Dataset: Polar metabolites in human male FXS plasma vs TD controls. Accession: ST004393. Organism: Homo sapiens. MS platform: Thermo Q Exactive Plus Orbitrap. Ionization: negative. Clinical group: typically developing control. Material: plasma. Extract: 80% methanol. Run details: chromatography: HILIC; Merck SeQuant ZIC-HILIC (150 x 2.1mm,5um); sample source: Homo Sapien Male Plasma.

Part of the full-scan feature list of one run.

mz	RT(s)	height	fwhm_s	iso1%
212.094	375	2.0e5	13	-
146.054	375	2.0e5	9	-
113.034	375	1.9e5	27	-
148.062	375	1.9e5	30	-
138.030	375	1.9e5	21	-
200.057	375	1.9e5	20	-
191.093	375	1.8e5	10	-
140.045	375	1.8e5	9	-
203.093	375	1.8e5	7	-
158.071	375	1.7e5	13	-
142.040	375	1.7e5	6	-
155.035	375	1.7e5	9	-
204.089	375	1.7e5	7	-
241.084	375	1.6e5	7	-
147.029	375	1.6e5	21	-
137.046	375	1.6e5	6	-
255.100	375	1.6e5	4	-
151.062	375	1.6e5	6	-
98.035	375	1.6e5	6	-
89.013	375	1.5e5	20	-
169.051	375	1.5e5	9	-
137.939	375	1.5e5	66	-
188.093	375	1.4e5	7	-
104.024	375	1.4e5	10	-
230.104	375	1.4e5	7	-
115.014	375	1.3e5	7	-
118.003	375	1.3e5	11	-
213.077	375	1.2e5	6	-
149.035	375	1.2e5	10	-
94.040	375	1.2e5	7	-
100.003	375	1.2e5	6	-
182.046	375	1.2e5	19	-
185.046	375	1.1e5	11	-
257.115	375	1.1e5	3	-
94.991	375	1.1e5	11	-
217.072	375	1.0e5	23	-
115.050	375	1.0e5	13	-
141.066	375	9.8e4	29	-
180.077	375	9.8e4	6	-
203.057	375	9.7e4	9	-
123.030	375	9.6e4	6	-
117.045	375	9.6e4	7	-
79.029	375	9.5e4	7	-
137.071	375	8.8e4	7	-
84.942	375	8.7e4	60	-
212.057	375	8.7e4	6	-
163.070	375	8.6e4	13	-
108.032	375	8.3e4	10	-
95.060	375	8.2e4	6	-
178.072	375	8.0e4	9	-
115.029	375	7.5e4	6	-
245.067	375	7.3e4	16	-
139.014	375	7.0e4	11	-
190.061	375	7.0e4	6	-
238.084	375	6.9e4	6	-
234.099	375	6.5e4	6	-
240.100	375	6.5e4	7	-
279.100	375	6.5e4	4	-
228.052	375	6.4e4	7	-
146.081	377	6.0e5	16	-
171.040	377	2.3e5	17	-
166.017	377	2.0e5	96	-
167.057	377	1.3e5	86	-
124.006	377	1.0e5	88	-
197.031	377	8.4e4	11	-
96.044	377	7.4e4	13	-
162.959	377	7.2e4	14	-
150.041	377	7.1e4	14	-
180.033	378	3.0e5	29	-
149.045	380	6.3e5	17	-
129.018	380	5.5e5	11	-
160.061	380	2.4e5	20	-
123.901	380	1.1e5	71	-
220.101	380	8.2e4	16	-
191.019	381	3.4e5	14	-
78.966	381	3.2e5	74	-
167.020	381	2.7e5	16	-
94.976	381	1.6e5	16	-
307.048	381	1.4e5	17	31
109.028	381	1.0e5	47	-
336.899	381	9.8e4	134	-
143.045	381	9.5e4	10	-
233.078	381	7.1e4	11	-
103.998	382	1.2e5	101	-
267.066	382	1.1e5	53	-
74.992	382	1.0e5	57	-
143.070	382	9.5e4	88	-
235.953	382	7.2e4	10	-
122.975	384	5.1e5	87	-
187.097	384	3.2e5	21	-
173.056	385	1.2e5	16	-
154.086	385	9.7e4	54	-
195.905	385	8.4e4	24	-
117.068	385	8.4e4	13	-
218.068	385	7.9e4	11	-
319.067	385	1.3e5	13	14
300.040	387	2.4e5	50	-
152.995	387	1.9e5	14	-
94.983	387	1.4e5	6	-
103.002	387	1.2e5	56	-
